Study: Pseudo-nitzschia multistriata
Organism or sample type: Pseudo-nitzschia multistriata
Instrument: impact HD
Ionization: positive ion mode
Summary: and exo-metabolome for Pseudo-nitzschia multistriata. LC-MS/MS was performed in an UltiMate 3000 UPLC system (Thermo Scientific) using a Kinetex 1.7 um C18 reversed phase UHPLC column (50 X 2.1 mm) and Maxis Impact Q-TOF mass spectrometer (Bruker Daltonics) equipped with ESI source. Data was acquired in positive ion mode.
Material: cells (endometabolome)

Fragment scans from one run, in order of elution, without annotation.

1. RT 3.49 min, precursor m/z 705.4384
m/z | Relative intensity (%)
--- | ---
184.0451 | 100
149.0628 | 32
583.2167 | 30
615.2443 | 23
629.2974 | 18
653.2648 | 15
584.2198 | 13
109.0600 | 12
253.1126 | 12
555.2217 | 11
687.3054 | 10
616.2498 | 9
630.2989 | 9
673.2885 | 9
674.2892 | 9
185.0481 | 7
611.2891 | 7
297.1091 | 7
643.2464 | 7
279.0948 | 7
611.2321 | 6
655.2734 | 6

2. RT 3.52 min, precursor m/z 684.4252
m/z | Relative intensity (%)
--- | ---
655.2774 | 100
627.2803 | 84
543.4036 | 83
609.2687 | 52
637.2692 | 39
184.0449 | 32
325.1435 | 31
567.2604 | 27
656.2820 | 25
259.1700 | 20
628.2802 | 20
544.4094 | 20
653.2637 | 19
669.2905 | 19
645.2554 | 17
641.2985 | 16
595.2598 | 16
623.2512 | 16
149.0996 | 15
525.2487 | 14
458.1633 | 14
610.2776 | 13

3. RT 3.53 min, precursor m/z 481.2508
m/z | Relative intensity (%)
--- | ---
309.2274 | 100
310.2296 | 24
154.9781 | 18
98.9419 | 13
109.0614 | 9
95.0431 | 9
172.9933 | 7
81.0241 | 6
123.0788 | 5
107.0447 | 5
149.1005 | 4
184.0468 | 4
311.2361 | 4
135.0830 | 4
235.1835 | 4
79.0078 | 4
83.0408 | 3
147.0828 | 3
93.0258 | 3
119.0477 | 3
121.0650 | 2
151.0785 | 2

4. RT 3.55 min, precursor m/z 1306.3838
m/z | Relative intensity (%)
--- | ---
593.1666 | 100
653.1881 | 73
594.1684 | 51
671.2012 | 44
635.1776 | 41
654.1929 | 40
621.1612 | 34
576.1619 | 26
611.1750 | 25
655.1902 | 23
636.1823 | 23
577.1678 | 22
672.2013 | 22
595.1683 | 22
622.1633 | 19
184.0451 | 16
609.1963 | 13
673.2856 | 12
673.2028 | 12
612.1794 | 11
637.1762 | 11
578.1693 | 11

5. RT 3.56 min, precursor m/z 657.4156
m/z | Relative intensity (%)
--- | ---
184.0457 | 100
149.0636 | 75
655.2825 | 70
109.0605 | 66
654.4946 | 45
623.2479 | 36
147.0462 | 33
215.1190 | 26
121.0627 | 23
655.5009 | 22
581.2396 | 21
639.2773 | 21
605.2347 | 20
197.1062 | 20
119.0471 | 19
145.0670 | 19
595.1741 | 17
227.1767 | 16
640.2777 | 16
183.0877 | 15
597.3925 | 14
150.0667 | 14

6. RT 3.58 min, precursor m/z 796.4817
m/z | Relative intensity (%)
--- | ---
184.0453 | 100
277.1611 | 21
635.4307 | 15
796.4793 | 7
185.0485 | 7
636.4341 | 6
137.0244 | 5
351.2036 | 5
653.4411 | 4
278.1650 | 4
249.1623 | 3
359.2436 | 3
295.1729 | 3
231.1526 | 2
654.4458 | 2
637.4368 | 2
124.9636 | 1
86.0513 | 1
201.1373 | 1
794.4645 | 1
320.2083 | 1

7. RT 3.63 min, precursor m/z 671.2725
m/z | Relative intensity (%)
--- | ---
671.2732 | 100
569.2381 | 54
184.0457 | 29
482.2242 | 22
637.2663 | 21
597.2342 | 19
570.2407 | 17
563.2237 | 15
605.2392 | 15
541.2394 | 13
509.2134 | 13
476.1746 | 13
621.2341 | 12
612.2604 | 11
510.2203 | 10
598.2372 | 10
638.2715 | 10
595.2515 | 9
444.1515 | 9
579.2216 | 9
551.2250 | 8
641.2595 | 8

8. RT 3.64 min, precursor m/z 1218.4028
m/z | Relative intensity (%)
--- | ---
549.1755 | 100
550.1779 | 56
609.1976 | 52
591.1882 | 35
551.1777 | 28
610.2011 | 27
532.1710 | 27
533.1755 | 24
592.1895 | 18
627.2099 | 17
567.1884 | 16
611.1996 | 13
534.1794 | 11
628.2120 | 10
568.1876 | 9
593.1878 | 8
552.1816 | 7
609.2721 | 7
565.2053 | 7
184.0461 | 6
563.1922 | 4
629.2067 | 4

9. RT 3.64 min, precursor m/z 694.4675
m/z | Relative intensity (%)
--- | ---
184.0454 | 100
521.4537 | 31
522.4567 | 15
694.4766 | 8
109.0608 | 7
185.0491 | 6
653.2632 | 5
668.2834 | 4
149.0633 | 4
523.4584 | 4
285.2256 | 3
593.1633 | 3
211.1785 | 3
667.2789 | 2
515.3683 | 2
311.2413 | 2
186.0484 | 2
548.3329 | 2
124.9646 | 2
594.1674 | 2
549.1712 | 2
95.0415 | 2

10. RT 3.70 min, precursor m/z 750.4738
m/z | Relative intensity (%)
--- | ---
184.0453 | 100
587.2273 | 51
588.2303 | 23
146.9481 | 7
569.4495 | 6
589.2349 | 5
185.0499 | 4
693.4474 | 4
689.2642 | 4
750.4726 | 3
547.4688 | 3
607.4370 | 3
124.9621 | 3
86.0519 | 3
570.4548 | 2
636.2585 | 2
359.2448 | 2
637.2620 | 2
721.2866 | 2
543.2391 | 2
668.2885 | 1
715.2985 | 1

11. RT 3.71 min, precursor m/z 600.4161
m/z | Relative intensity (%)
--- | ---
539.2272 | 100
157.0696 | 83
119.0469 | 53
145.0669 | 50
275.1599 | 48
209.1084 | 48
223.1247 | 47
133.0647 | 46
195.0906 | 45
171.0866 | 45
261.1432 | 44
197.1060 | 42
249.1406 | 42
263.1545 | 40
183.0876 | 37
207.0918 | 37
131.0496 | 35
173.1025 | 35
221.1287 | 34
597.2625 | 34
221.1097 | 31
143.0508 | 31

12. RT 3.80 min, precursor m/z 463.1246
m/z | Relative intensity (%)
--- | ---
299.0452 | 100
225.0175 | 52
223.0392 | 40
300.0479 | 29
226.0211 | 21
301.0437 | 18
284.9953 | 15
461.3511 | 11
207.0061 | 11
356.0575 | 10
121.0623 | 9
355.0580 | 9
302.0539 | 9
169.0054 | 9
359.0197 | 9
281.0371 | 8
405.1985 | 8
227.0147 | 7
224.0426 | 6
167.0253 | 6
154.9762 | 6
237.0903 | 6

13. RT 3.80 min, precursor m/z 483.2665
m/z | Relative intensity (%)
--- | ---
311.2428 | 100
312.2463 | 25
95.0432 | 10
121.0641 | 9
89.0149 | 9
184.0465 | 7
133.0490 | 7
97.0590 | 7
135.0820 | 7
123.0796 | 6
219.1897 | 6
109.0589 | 6
154.9769 | 5
223.0419 | 5
163.1165 | 5
149.0978 | 4
137.0979 | 4
299.0438 | 4
181.1293 | 3
225.0213 | 3
107.0442 | 3
108.0486 | 3

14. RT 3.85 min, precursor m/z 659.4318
m/z | Relative intensity (%)
--- | ---
109.0610 | 100
157.0689 | 29
149.0633 | 28
147.0469 | 25
171.0868 | 24
213.1026 | 23
159.0483 | 22
159.0853 | 21
135.0450 | 21
161.0650 | 21
145.0668 | 21
119.0470 | 20
185.1039 | 19
209.1069 | 19
197.1052 | 18
657.2894 | 18
195.0892 | 17
553.2405 | 16
251.1591 | 16
215.1189 | 15
133.0650 | 15
121.0630 | 15

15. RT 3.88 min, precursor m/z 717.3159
m/z | Relative intensity (%)
--- | ---
715.3000 | 100
717.3137 | 53
683.2755 | 48
597.2678 | 43
184.0453 | 42
581.2371 | 42
596.2624 | 34
684.2827 | 24
685.2863 | 24
582.2440 | 23
598.2741 | 22
641.2655 | 20
699.3040 | 15
625.2644 | 12
599.2828 | 11
537.2478 | 10
583.2496 | 10
624.2621 | 10
626.2683 | 9
642.2745 | 8
565.2413 | 8
686.2918 | 8

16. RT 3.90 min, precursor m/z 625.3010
m/z | Relative intensity (%)
--- | ---
623.2869 | 100
625.3000 | 44
622.0288 | 35
552.2707 | 14
591.2596 | 14
605.2756 | 13
550.2558 | 13
623.0317 | 10
565.2780 | 10
563.2642 | 9
606.2791 | 7
551.2611 | 7
592.2620 | 6
566.2805 | 5
540.0015 | 5
533.2518 | 5
553.2755 | 5
537.2471 | 4
564.2659 | 3
479.2406 | 3
115.0482 | 3
536.2386 | 2

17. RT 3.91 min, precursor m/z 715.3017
m/z | Relative intensity (%)
--- | ---
715.2988 | 100
683.3060 | 87
184.0458 | 80
194.9774 | 73
682.1904 | 47
596.2648 | 43
133.0504 | 41
575.5012 | 31
581.2408 | 30
684.3074 | 28
89.0147 | 26
685.2819 | 26
653.2638 | 24
684.1884 | 24
641.2948 | 23
650.1544 | 22
597.2670 | 20
654.1873 | 20
623.2531 | 16
683.1947 | 16
625.2549 | 16
655.2849 | 15

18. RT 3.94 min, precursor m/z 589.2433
m/z | Relative intensity (%)
--- | ---
533.2513 | 100
460.2190 | 11
505.2189 | 11
461.2265 | 9
534.2546 | 8
565.2782 | 7
564.2343 | 6
459.2116 | 6
447.2103 | 5
492.2465 | 4
561.2478 | 3
575.2641 | 3
473.2266 | 2
487.2442 | 2
519.2357 | 2
431.1779 | 2
462.2325 | 2
589.2426 | 2
547.2672 | 2
520.2438 | 1
503.2405 | 1
491.2382 | 1

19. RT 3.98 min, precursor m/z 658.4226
m/z | Relative intensity (%)
--- | ---
109.0609 | 100
149.0628 | 48
159.0847 | 36
157.0690 | 34
119.0474 | 34
171.0861 | 33
209.1067 | 31
223.1238 | 31
173.1031 | 29
197.1051 | 28
159.0488 | 28
137.0611 | 27
161.0650 | 27
145.0672 | 27
195.0898 | 26
147.0468 | 25
215.1183 | 25
251.1586 | 24
133.0652 | 24
155.0752 | 22
183.0883 | 22
185.1044 | 22

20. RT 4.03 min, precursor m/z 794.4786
m/z | Relative intensity (%)
--- | ---
184.0449 | 100
611.4072 | 38
146.9483 | 21
612.4102 | 19
735.4043 | 16
794.4763 | 12
736.4061 | 7
86.0512 | 5
613.4126 | 5
589.4241 | 4
185.0483 | 4
791.5452 | 3
776.5259 | 3
590.4253 | 3
311.2422 | 3
305.1940 | 3
433.1684 | 3
792.5052 | 2
164.9616 | 2
124.9625 | 2
791.4807 | 2
131.0494 | 1

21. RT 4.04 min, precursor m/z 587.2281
m/z | Relative intensity (%)
--- | ---
587.2280 | 100
511.2080 | 15
543.2368 | 13
483.2121 | 12
527.2044 | 12
484.2181 | 7
512.2120 | 5
528.2083 | 5
455.2156 | 5
544.2398 | 5
482.2046 | 4
500.2159 | 3
456.2221 | 3
481.1972 | 3
485.2233 | 3
499.2079 | 3
513.2185 | 2
496.1847 | 2
501.2212 | 1
529.2150 | 1
457.2279 | 1
533.2527 | 1

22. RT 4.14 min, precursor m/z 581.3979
m/z | Relative intensity (%)
--- | ---
581.3977 | 100
489.3320 | 100
157.0690 | 85
221.1291 | 84
165.0606 | 79
209.1071 | 58
145.0667 | 53
183.0895 | 53
171.0856 | 53
159.0848 | 50
119.0478 | 49
221.1087 | 48
197.1054 | 48
203.1178 | 47
121.0635 | 47
173.1023 | 46
578.2823 | 46
207.0909 | 45
195.0898 | 44
223.1251 | 44
143.0512 | 43
263.1605 | 43

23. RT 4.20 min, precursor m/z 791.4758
m/z | Relative intensity (%)
--- | ---
791.4763 | 100
184.0452 | 32
489.2416 | 26
543.2897 | 11
490.2463 | 7
544.2906 | 2
613.4230 | 2
305.1975 | 2
491.2474 | 1
467.2579 | 1
146.9483 | 1
737.4161 | 1
133.0651 | 1
306.1971 | 1
185.0511 | 1
124.9637 | 1
243.0636 | 1
591.4409 | 1
105.0293 | 1
135.0799 | 1
203.0304 | 1
629.4249 | 1

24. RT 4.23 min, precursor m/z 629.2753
m/z | Relative intensity (%)
--- | ---
629.2746 | 100
355.0583 | 17
299.0462 | 12
223.0403 | 10
284.9924 | 6
356.0590 | 6
225.0220 | 6
359.0172 | 5
357.0574 | 4
300.0476 | 3
371.0913 | 3
360.0194 | 2
167.0242 | 2
373.0728 | 2
301.0458 | 2
285.9946 | 2
226.0223 | 2
429.0833 | 1
91.0140 | 1
361.0141 | 1
286.9892 | 1
297.0682 | 1

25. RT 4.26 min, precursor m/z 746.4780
m/z | Relative intensity (%)
--- | ---
563.4068 | 100
146.9486 | 73
184.0457 | 72
687.4040 | 50
746.4778 | 36
564.4087 | 34
541.4245 | 31
688.4076 | 20
86.0520 | 12
542.4262 | 10
433.1683 | 7
565.4109 | 6
164.9615 | 6
689.4090 | 4
743.4741 | 4
744.4822 | 4
133.0642 | 3
105.0298 | 3
543.4274 | 3
439.2181 | 3
311.2416 | 3
91.0114 | 2

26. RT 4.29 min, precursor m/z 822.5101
m/z | Relative intensity (%)
--- | ---
639.4396 | 100
146.9483 | 48
640.4417 | 48
822.5094 | 45
763.4341 | 40
184.0454 | 22
764.4349 | 20
641.4464 | 13
617.4567 | 12
86.0516 | 7
819.0396 | 7
461.2006 | 7
618.4639 | 6
765.4433 | 5
333.2285 | 5
164.9615 | 4
819.5445 | 3
642.4547 | 3
820.0435 | 3
217.0834 | 2
818.5356 | 2
147.9529 | 2

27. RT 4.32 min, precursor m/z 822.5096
m/z | Relative intensity (%)
--- | ---
639.4389 | 100
146.9484 | 50
640.4434 | 47
763.4364 | 46
822.5095 | 37
184.0450 | 34
764.4393 | 24
617.4551 | 13
86.0517 | 12
641.4490 | 11
618.4570 | 8
164.9611 | 7
765.4404 | 7
461.2010 | 4
333.2289 | 3
619.4630 | 3
642.4561 | 2
819.5362 | 2
95.0402 | 2
487.2168 | 2
520.2825 | 2
819.0347 | 2

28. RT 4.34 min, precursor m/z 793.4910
m/z | Relative intensity (%)
--- | ---
793.4905 | 100
491.2560 | 22
184.0450 | 9
543.2902 | 8
492.2613 | 6
544.2950 | 3
493.2605 | 1
307.2135 | 1
469.2741 | 1
185.0505 | 1
127.0018 | 1
90.9968 | 1
545.3025 | 1
308.2168 | 1

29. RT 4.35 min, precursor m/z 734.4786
m/z | Relative intensity (%)
--- | ---
184.0451 | 100
185.0488 | 16
593.4571 | 13
309.2253 | 5
731.5420 | 5
594.4562 | 4
593.2726 | 4
732.5553 | 3
186.0495 | 3
124.9624 | 2
359.2460 | 2
86.0492 | 2
159.0843 | 2
310.2307 | 2
730.9799 | 2
592.2667 | 1
201.1392 | 1
133.0655 | 1
732.3961 | 1
731.3819 | 1
131.0500 | 1
157.0726 | 1

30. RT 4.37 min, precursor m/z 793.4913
m/z | Relative intensity (%)
--- | ---
793.4916 | 100
615.4383 | 53
146.9483 | 26
184.0453 | 25
739.4349 | 24
491.2559 | 22
593.4570 | 10
543.2901 | 8
492.2614 | 6
164.9618 | 4
86.0517 | 4
309.2256 | 4
489.2437 | 3
93.0269 | 2
616.4374 | 2
544.2932 | 2
613.4319 | 2
194.9743 | 2
307.2104 | 2
437.2038 | 2
185.0499 | 2
496.2744 | 1

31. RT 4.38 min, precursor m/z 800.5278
m/z | Relative intensity (%)
--- | ---
184.0452 | 100
615.4387 | 81
146.9483 | 58
798.5103 | 43
739.4354 | 41
616.4420 | 39
740.4385 | 19
593.4563 | 15
800.5202 | 11
617.4442 | 9
86.0518 | 8
594.4583 | 7
309.2274 | 7
437.1982 | 5
185.0484 | 5
164.9620 | 5
413.2589 | 5
741.4431 | 5
124.9626 | 2
310.2294 | 2
595.4611 | 2
147.9533 | 1

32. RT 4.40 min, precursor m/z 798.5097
m/z | Relative intensity (%)
--- | ---
615.4393 | 100
184.0455 | 87
146.9483 | 69
798.5093 | 52
739.4352 | 49
616.4426 | 48
740.4396 | 23
593.4561 | 21
617.4457 | 9
86.0513 | 9
594.4580 | 8
309.2268 | 7
741.4409 | 6
164.9618 | 6
437.2012 | 5
185.0489 | 4
595.4633 | 2
524.3124 | 2
124.9618 | 2
474.2924 | 2
438.2019 | 1
119.0470 | 1

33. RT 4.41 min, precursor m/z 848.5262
m/z | Relative intensity (%)
--- | ---
665.4557 | 100
666.4590 | 47
146.9483 | 42
789.4524 | 41
848.5261 | 40
790.4543 | 18
667.4631 | 11
643.4728 | 11
184.0458 | 8
644.4748 | 6
791.4604 | 5
86.0515 | 5
487.2176 | 5
359.2449 | 5
164.9626 | 4
668.4666 | 2
524.3098 | 2
488.2177 | 2
360.2489 | 2
131.0499 | 2
159.0850 | 1
461.1983 | 1

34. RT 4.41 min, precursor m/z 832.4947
m/z | Relative intensity (%)
--- | ---
691.4721 | 100
184.0453 | 74
692.4753 | 51
163.9776 | 49
832.4953 | 37
789.4518 | 31
120.9283 | 20
185.0492 | 17
669.4903 | 15
790.4542 | 13
693.4788 | 12
186.0503 | 10
670.4921 | 8
487.2153 | 7
709.4813 | 6
385.2640 | 5
829.5561 | 4
145.9635 | 4
791.4573 | 4
461.1982 | 4
830.5757 | 3
138.9415 | 3

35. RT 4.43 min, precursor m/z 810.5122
m/z | Relative intensity (%)
--- | ---
669.4893 | 100
670.4944 | 49
184.0454 | 33
385.2637 | 32
131.0497 | 11
671.4980 | 11
386.2672 | 9
119.0474 | 9
201.1382 | 7
145.0674 | 7
354.2658 | 6
117.0309 | 6
159.0858 | 6
133.0658 | 6
91.0101 | 5
95.0428 | 5
107.0447 | 5
93.0264 | 4
105.0285 | 4
135.0831 | 4
121.0628 | 4
147.0835 | 4

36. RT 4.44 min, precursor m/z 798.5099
m/z | Relative intensity (%)
--- | ---
615.4385 | 100
146.9484 | 60
798.5088 | 52
616.4415 | 46
739.4343 | 45
184.0457 | 27
740.4377 | 21
593.4553 | 16
617.4454 | 9
86.0517 | 7
594.4596 | 7
309.2283 | 6
741.4414 | 5
164.9612 | 5
437.1978 | 5
795.5062 | 4
796.5073 | 3
185.0484 | 2
95.0424 | 2
618.4503 | 2
496.2770 | 2
595.4587 | 2

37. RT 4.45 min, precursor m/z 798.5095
m/z | Relative intensity (%)
--- | ---
615.4387 | 100
146.9484 | 57
798.5097 | 43
616.4416 | 41
739.4346 | 39
184.0454 | 28
740.4387 | 19
593.4559 | 18
617.4449 | 9
86.0518 | 8
309.2271 | 6
594.4572 | 6
164.9617 | 5
437.1992 | 5
741.4418 | 5
795.5073 | 3
618.4519 | 2
474.2937 | 2
595.4619 | 2
95.0430 | 2
487.2169 | 2
147.9522 | 2

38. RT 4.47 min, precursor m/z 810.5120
m/z | Relative intensity (%)
--- | ---
184.0455 | 100
669.4888 | 83
670.4943 | 35
385.2629 | 26
671.4981 | 10
386.2661 | 9
185.0489 | 8
201.1375 | 8
667.4663 | 8
131.0503 | 6
91.0100 | 6
159.0849 | 6
808.5068 | 6
145.0676 | 6
354.2659 | 6
117.0303 | 6
93.0266 | 6
119.0473 | 5
359.2440 | 5
133.0656 | 5
143.0507 | 4
121.0634 | 4

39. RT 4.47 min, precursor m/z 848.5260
m/z | Relative intensity (%)
--- | ---
665.4553 | 100
666.4600 | 50
146.9487 | 46
789.4529 | 42
848.5283 | 36
790.4539 | 24
184.0461 | 13
667.4591 | 13
643.4713 | 12
487.2216 | 9
791.4554 | 6
86.0516 | 6
644.4755 | 6
164.9603 | 4
359.2484 | 3
355.0563 | 3
91.0102 | 2
846.6327 | 2
668.4709 | 2
488.2265 | 2
131.0479 | 2
524.3148 | 2

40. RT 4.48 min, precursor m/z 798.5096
m/z | Relative intensity (%)
--- | ---
184.0453 | 100
615.4380 | 41
146.9483 | 23
798.5098 | 18
616.4427 | 17
739.4356 | 16
740.4376 | 7
795.5058 | 7
593.4565 | 6
86.0518 | 5
617.4473 | 4
796.5095 | 4
185.0489 | 3
309.2267 | 2
124.9627 | 2
594.4576 | 2
741.4424 | 2
437.2008 | 2
164.9619 | 2

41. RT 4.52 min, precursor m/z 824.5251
m/z | Relative intensity (%)
--- | ---
184.0453 | 100
641.4550 | 54
146.9483 | 35
765.4537 | 25
642.4578 | 25
824.5262 | 23
821.6010 | 14
766.4556 | 12
822.6041 | 8
619.4734 | 8
643.4575 | 7
86.0514 | 6
620.4744 | 4
185.0487 | 4
463.2164 | 3
164.9624 | 3
335.2424 | 3
767.4591 | 3
124.9624 | 2
336.2499 | 1
522.2934 | 1

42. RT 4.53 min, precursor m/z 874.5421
m/z | Relative intensity (%)
--- | ---
691.4726 | 100
692.4752 | 53
815.4678 | 49
874.5416 | 48
146.9479 | 36
816.4710 | 25
693.4789 | 13
669.4887 | 11
817.4749 | 7
86.0512 | 7
670.4927 | 5
513.2349 | 4
385.2635 | 3
487.2159 | 3
164.9616 | 3
694.4808 | 2
131.0497 | 2
133.0660 | 2
184.0457 | 2
671.4934 | 2
572.3047 | 1
818.4755 | 1

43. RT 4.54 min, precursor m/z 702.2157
m/z | Relative intensity (%)
--- | ---
355.0579 | 100
299.0453 | 65
359.0163 | 58
223.0402 | 44
284.9926 | 37
356.0583 | 34
371.0896 | 23
225.0203 | 23
429.0811 | 20
360.0173 | 19
357.0556 | 18
300.0457 | 16
167.0249 | 15
361.0148 | 12
297.0662 | 9
285.9933 | 9
224.0412 | 9
184.0453 | 9
430.0814 | 9
301.0443 | 8
303.0046 | 8
373.0732 | 7

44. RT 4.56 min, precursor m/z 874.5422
m/z | Relative intensity (%)
--- | ---
691.4717 | 100
692.4739 | 50
815.4670 | 46
874.5414 | 45
146.9485 | 36
816.4708 | 23
693.4783 | 12
669.4882 | 11
817.4728 | 6
86.0518 | 6
513.2343 | 5
670.4926 | 5
164.9618 | 5
385.2639 | 3
487.2141 | 2
694.4813 | 2
671.4941 | 1
119.0464 | 1
818.4767 | 1
131.0482 | 1
121.0627 | 1
550.3241 | 1

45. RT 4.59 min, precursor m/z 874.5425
m/z | Relative intensity (%)
--- | ---
691.4719 | 100
692.4752 | 48
874.5409 | 42
815.4673 | 40
146.9482 | 36
816.4722 | 22
693.4800 | 12
669.4934 | 10
817.4760 | 7
670.4941 | 6
86.0520 | 6
164.9613 | 6
513.2350 | 5
385.2641 | 4
487.2167 | 2
514.2373 | 2
671.4891 | 2
694.4833 | 2
184.0457 | 2
145.0677 | 2
187.9805 | 1
119.0469 | 1

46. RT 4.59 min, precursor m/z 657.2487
m/z | Relative intensity (%)
--- | ---
654.2841 | 100
655.2835 | 47
594.2617 | 21
607.2872 | 14
552.2111 | 11
639.2373 | 9
595.2594 | 8
579.2143 | 7
593.2631 | 5
519.4365 | 5
607.2178 | 4
653.2828 | 4
641.2397 | 4
606.2832 | 4
596.2629 | 4
608.2896 | 4
657.2449 | 3
640.2467 | 3
580.2224 | 3
553.2125 | 3
460.2152 | 2
548.2710 | 2

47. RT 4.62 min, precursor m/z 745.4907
m/z | Relative intensity (%)
--- | ---
184.0454 | 100
745.4896 | 68
565.4202 | 40
146.9490 | 28
689.4174 | 16
543.4359 | 16
566.4249 | 15
491.2560 | 10
495.2863 | 7
86.0525 | 5
185.0491 | 5
435.1855 | 4
544.4361 | 4
194.9755 | 4
135.0825 | 4
690.4184 | 3
492.2633 | 3
311.2408 | 3
167.0248 | 2
743.5833 | 2
743.4562 | 2
123.0792 | 2

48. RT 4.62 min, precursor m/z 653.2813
m/z | Relative intensity (%)
--- | ---
653.2830 | 100
579.2570 | 26
593.2543 | 18
621.2668 | 13
606.2795 | 12
535.2648 | 10
580.2690 | 9
594.2742 | 9
551.2095 | 9
622.2729 | 8
639.2418 | 8
650.4418 | 6
253.1159 | 6
518.2062 | 5
609.2128 | 5
607.3004 | 5
582.2712 | 5
237.0911 | 5
623.2797 | 5
265.0925 | 5
566.2765 | 5
651.4589 | 5

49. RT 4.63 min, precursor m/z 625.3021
m/z | Relative intensity (%)
--- | ---
625.3026 | 100
551.2624 | 66
578.2506 | 33
552.2660 | 23
622.0286 | 18
491.2029 | 17
593.2751 | 13
579.2536 | 13
463.2068 | 10
492.2058 | 6
490.2315 | 6
475.2066 | 6
553.2690 | 5
623.0328 | 5
594.2797 | 5
522.2566 | 4
518.2277 | 4
523.2648 | 4
464.2117 | 4
550.2552 | 3
580.2577 | 3
519.2326 | 3

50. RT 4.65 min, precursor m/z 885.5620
m/z | Relative intensity (%)
--- | ---
885.5607 | 100
657.3439 | 9
311.2420 | 6
631.3264 | 4
609.2688 | 4
658.3470 | 3
723.5040 | 2
184.0452 | 2
610.2809 | 2
632.3386 | 1
547.4718 | 1
882.5021 | 1
608.2720 | 1
285.2232 | 1
591.2637 | 1
286.2247 | 1
218.0333 | 1
146.9487 | 1
312.2452 | 1
883.5480 | 1
237.1931 | 1
95.0419 | 1

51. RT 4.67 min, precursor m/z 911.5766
m/z | Relative intensity (%)
--- | ---
911.5773 | 100
657.3480 | 12
658.3473 | 4
749.5247 | 2
311.2444 | 2
659.3486 | 1
312.2474 | 1
495.2896 | 1
909.6567 | 1
592.2676 | 1
909.5560 | 1
593.2707 | 1
184.0446 | 1
171.1068 | 1
533.2532 | 1
591.2569 | 1
313.2451 | 1
750.5232 | 1
548.4760 | 1

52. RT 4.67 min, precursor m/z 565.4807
m/z | Relative intensity (%)
--- | ---
311.2430 | 100
312.2455 | 21
547.4702 | 19
121.0637 | 8
135.0815 | 8
237.1997 | 8
548.4728 | 6
219.1871 | 6
97.0592 | 6
282.2631 | 6
123.0791 | 5
310.2947 | 5
95.0428 | 5
109.0612 | 4
149.0995 | 4
313.2529 | 4
565.4775 | 4
473.4295 | 3
81.0240 | 3
93.0257 | 3
137.0975 | 2
163.1160 | 2

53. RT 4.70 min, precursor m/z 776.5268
m/z | Relative intensity (%)
--- | ---
184.0451 | 100
591.4370 | 20
146.9482 | 18
715.4356 | 9
774.5067 | 9
592.4408 | 9
776.5222 | 6
716.4353 | 5
569.4529 | 5
185.0476 | 5
86.0512 | 4
593.4435 | 2
570.4582 | 2
124.9629 | 2
164.9611 | 2
717.4370 | 1

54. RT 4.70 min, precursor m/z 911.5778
m/z | Relative intensity (%)
--- | ---
911.5782 | 100
657.3469 | 10
655.3309 | 5
659.3605 | 3
749.5281 | 3
658.3568 | 2
909.6724 | 2
311.2367 | 2
630.2382 | 1
593.2657 | 1
824.5236 | 1
825.5367 | 1
909.4726 | 1
495.2833 | 1
309.2280 | 1
592.2704 | 1
347.0851 | 1
533.2591 | 1
501.3819 | 1
629.2375 | 1
181.0516 | 1
553.2945 | 1

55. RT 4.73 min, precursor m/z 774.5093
m/z | Relative intensity (%)
--- | ---
184.0450 | 100
591.4379 | 42
774.5090 | 24
146.9483 | 23
715.4352 | 19
592.4399 | 14
569.4554 | 11
771.5092 | 8
716.4366 | 8
772.5106 | 5
86.0518 | 5
570.4587 | 4
185.0472 | 4
593.4461 | 4
593.2717 | 3
164.9618 | 3
311.2428 | 2
124.9624 | 2
469.2712 | 2
594.2751 | 2
592.2678 | 2
717.4411 | 2

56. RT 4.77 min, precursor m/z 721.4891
m/z | Relative intensity (%)
--- | ---
721.4893 | 100
184.0453 | 65
493.2726 | 17
469.2702 | 8
551.3260 | 7
495.2634 | 7
607.3913 | 6
494.2754 | 4
470.2710 | 3
552.3239 | 3
496.2664 | 2
663.4492 | 2
685.4330 | 2
309.2298 | 2
664.4584 | 2
285.2259 | 2
471.2859 | 1
86.0532 | 1
547.4688 | 1
608.3923 | 1
211.1793 | 1
439.1961 | 1

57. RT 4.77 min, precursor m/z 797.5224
m/z | Relative intensity (%)
--- | ---
797.5216 | 100
617.4539 | 54
184.0450 | 50
146.9483 | 37
741.4495 | 27
495.2888 | 18
618.4572 | 18
595.4711 | 13
742.4539 | 8
543.2883 | 8
311.2430 | 7
596.4738 | 4
496.2909 | 4
86.0513 | 4
615.4388 | 3
439.2169 | 3
544.2983 | 2
124.9624 | 2
164.9600 | 2
237.1989 | 2
312.2473 | 1
440.2176 | 1

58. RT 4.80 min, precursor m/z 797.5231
m/z | Relative intensity (%)
--- | ---
617.4543 | 100
146.9483 | 60
741.4504 | 48
618.4568 | 30
184.0454 | 26
595.4710 | 22
742.4527 | 15
311.2424 | 10
86.0518 | 7
596.4757 | 6
164.9615 | 5
439.2136 | 5
797.5218 | 4
619.4605 | 3
121.0625 | 2
743.4614 | 2
237.2004 | 2
487.2181 | 2
476.3093 | 1
312.2489 | 1
495.2872 | 1
201.1373 | 1

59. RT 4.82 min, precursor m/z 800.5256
m/z | Relative intensity (%)
--- | ---
617.4545 | 100
146.9485 | 64
800.5261 | 52
741.4512 | 46
618.4575 | 40
184.0455 | 40
742.4551 | 21
595.4716 | 19
619.4625 | 9
596.4752 | 9
311.2426 | 8
86.0516 | 8
743.4534 | 6
164.9610 | 5
439.2148 | 4
185.0486 | 2
597.4792 | 2
498.2919 | 2
237.1993 | 2
147.9514 | 2
620.4660 | 2
131.0498 | 1

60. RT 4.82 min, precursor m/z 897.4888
m/z | Relative intensity (%)
--- | ---
897.4861 | 100
593.2753 | 8
837.4639 | 6
594.2766 | 4
305.1959 | 3
838.4681 | 2
649.3079 | 2
184.0442 | 2
533.2527 | 2
667.3115 | 1
657.3528 | 1
879.5101 | 1
575.2659 | 1
839.4777 | 1
809.4664 | 1
717.4854 | 1
306.1948 | 1
607.2890 | 1
311.2424 | 1
595.2806 | 1
515.2421 | 1
881.5225 | 1
